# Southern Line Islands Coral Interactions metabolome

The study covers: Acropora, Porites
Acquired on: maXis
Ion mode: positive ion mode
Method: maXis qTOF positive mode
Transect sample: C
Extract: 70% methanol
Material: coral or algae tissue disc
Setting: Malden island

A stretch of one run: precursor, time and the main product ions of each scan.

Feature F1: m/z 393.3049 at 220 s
peaks = [
    (393.3050, 100),
    (149.0623, 12),
    (269.1822, 7),
    (138.0815, 6),
    (294.0101, 6),
    (293.9453, 6),
    (329.0834, 6),
    (295.9793, 5),
    (335.2613, 5),
    (191.0827, 5),
    (321.9835, 5),
    (140.1780, 5),
    (221.1863, 5),
    (309.6952, 5),
    (367.3255, 5),
    (152.1081, 5),
    (334.9734, 5),
    (355.9664, 5),
    (136.1028, 5),
    (297.2511, 5),
    (214.1503, 5),
    (209.1293, 4)
]

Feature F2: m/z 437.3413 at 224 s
peaks = [
    (437.3445, 100),
    (319.2428, 20),
    (374.2321, 18),
    (315.0035, 15),
    (189.1341, 15),
    (322.3265, 14),
    (280.9636, 12),
    (363.3498, 12),
    (169.1841, 11),
    (187.1520, 11),
    (310.2453, 11),
    (247.2175, 10),
    (289.2141, 10),
    (386.1270, 10),
    (318.9690, 10),
    (378.4216, 10),
    (397.9976, 10),
    (342.9327, 9),
    (348.9115, 9),
    (202.0913, 9),
    (399.1818, 8),
    (421.3213, 8)
]

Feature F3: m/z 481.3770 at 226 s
peaks = [
    (481.3726, 100),
    (250.9495, 22),
    (269.1201, 17),
    (383.2420, 17),
    (371.9330, 15),
    (365.1277, 15),
    (197.0944, 15),
    (295.2298, 14),
    (332.9365, 14),
    (259.2050, 13),
    (333.9615, 13),
    (375.7006, 13),
    (360.9521, 12),
    (373.1239, 12),
    (392.9426, 12),
    (465.3467, 11),
    (182.0490, 10),
    (334.1543, 10),
    (457.8119, 9),
    (183.1625, 7),
    (121.0506, 6),
    (457.5479, 5)
]

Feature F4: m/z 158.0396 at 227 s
peaks = [
    (106.9864, 100),
    (115.9926, 65),
    (156.1151, 51),
    (124.9800, 33),
    (135.0044, 33),
    (134.0075, 33),
    (117.0050, 32),
    (125.0029, 32),
    (120.9630, 31),
    (143.1036, 30),
    (117.9915, 29),
    (138.9834, 29),
    (152.9612, 27),
    (97.9841, 25),
    (118.0127, 25),
    (116.9620, 25),
    (104.9239, 23),
    (107.0180, 23),
    (88.9726, 22),
    (112.8591, 20),
    (126.9549, 19),
    (125.0335, 18)
]

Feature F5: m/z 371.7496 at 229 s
peaks = [
    (122.0869, 100),
    (302.2176, 66),
    (304.2098, 33),
    (122.0552, 32),
    (279.2089, 30),
    (266.9514, 29),
    (293.2128, 29),
    (331.1846, 28),
    (195.1431, 26),
    (216.1561, 26),
    (292.0509, 26),
    (307.9742, 26),
    (191.0001, 25),
    (311.2208, 25),
    (357.6734, 25),
    (205.0020, 24),
    (355.9739, 24),
    (308.1803, 23),
    (178.1274, 21),
    (197.1251, 20),
    (123.0891, 20),
    (124.1062, 19)
]

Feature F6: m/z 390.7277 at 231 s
peaks = [
    (149.0572, 100),
    (314.9152, 35),
    (205.2016, 34),
    (307.0806, 34),
    (197.1195, 32),
    (304.1889, 32),
    (260.9738, 30),
    (320.9236, 30),
    (199.0497, 28),
    (298.9694, 28),
    (245.1345, 27),
    (316.9849, 27),
    (342.1591, 27),
    (214.9638, 27),
    (245.1812, 27),
    (316.2518, 27),
    (295.1614, 26),
    (309.9614, 26),
    (337.1994, 26),
    (241.2297, 25),
    (361.1790, 25),
    (191.2313, 25)
]

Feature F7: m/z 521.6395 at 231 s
peaks = [
    (406.7535, 100),
    (460.7509, 89),
    (351.2652, 81),
    (451.3739, 81),
    (371.9867, 80),
    (321.0984, 74),
    (266.0692, 72),
    (441.2274, 72),
    (239.0090, 70),
    (359.1543, 70),
    (121.1338, 65),
    (475.2271, 65),
    (291.9081, 63),
    (382.3074, 63),
    (201.1727, 61),
    (225.1320, 57),
    (370.8704, 30),
    (205.1788, 19)
]

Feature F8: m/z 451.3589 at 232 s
peaks = [
    (451.3621, 100),
    (449.3016, 92),
    (277.2161, 61),
    (434.9740, 49),
    (124.0627, 48),
    (285.8323, 48),
    (120.1151, 44),
    (328.9534, 44),
    (340.9268, 43),
    (130.0823, 41),
    (279.0119, 41),
    (371.1081, 41),
    (394.9617, 41),
    (231.1901, 39),
    (378.9483, 38),
    (388.1440, 38),
    (412.9753, 34),
    (415.9699, 34),
    (189.0602, 31),
    (299.9615, 31),
    (315.9439, 31),
    (396.2523, 31)
]

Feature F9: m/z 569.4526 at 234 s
peaks = [
    (569.4514, 100),
    (502.4078, 18),
    (136.1145, 16),
    (413.8778, 16),
    (214.0834, 16),
    (387.8617, 16),
    (302.1130, 15),
    (420.3740, 15),
    (396.0740, 14),
    (394.4397, 14),
    (480.9196, 13),
    (227.2334, 12),
    (372.7126, 12),
    (536.8688, 12),
    (382.9226, 12),
    (239.0059, 12),
    (112.1392, 11),
    (286.1049, 11),
    (313.9834, 10),
    (444.9312, 10),
    (300.1270, 10),
    (381.2495, 10)
]

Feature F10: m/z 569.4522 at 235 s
peaks = [
    (569.4492, 100),
    (442.0599, 11),
    (487.5862, 11),
    (215.1477, 10),
    (284.9244, 10),
    (463.7766, 9),
    (567.4689, 9),
    (468.3142, 9),
    (527.1634, 9),
    (523.0583, 8),
    (477.2905, 8),
    (353.2003, 8),
    (348.0717, 7),
    (413.2423, 7),
    (250.1807, 7),
    (502.2115, 6),
    (340.9268, 6),
    (438.9517, 6),
    (410.9271, 6),
    (547.4030, 6),
    (253.8429, 5),
    (464.8531, 5)
]

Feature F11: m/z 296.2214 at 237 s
peaks = [
    (123.0958, 100),
    (253.9729, 84),
    (257.1294, 75),
    (209.1351, 74),
    (130.0369, 71),
    (243.1689, 68),
    (255.9976, 68),
    (149.1693, 66),
    (141.1648, 65),
    (245.2965, 63),
    (215.9484, 62),
    (152.9833, 60),
    (181.0409, 60),
    (253.2502, 60),
    (183.1868, 54),
    (185.1623, 53),
    (168.9823, 49),
    (231.1780, 49),
    (211.0190, 47),
    (257.8704, 47),
    (277.1631, 47),
    (199.1255, 41)
]

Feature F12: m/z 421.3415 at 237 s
peaks = [
    (421.3442, 100),
    (340.2583, 25),
    (345.0814, 23),
    (257.0145, 23),
    (237.0681, 22),
    (297.9310, 21),
    (348.9264, 20),
    (408.2080, 20),
    (371.9560, 19),
    (285.3177, 18),
    (322.9844, 18),
    (381.0125, 17),
    (419.3585, 17),
    (345.4216, 14),
    (310.1928, 14),
    (326.9277, 14),
    (331.0144, 14),
    (127.0558, 13),
    (205.1189, 13),
    (236.9547, 13),
    (259.1762, 12),
    (419.3177, 12)
]
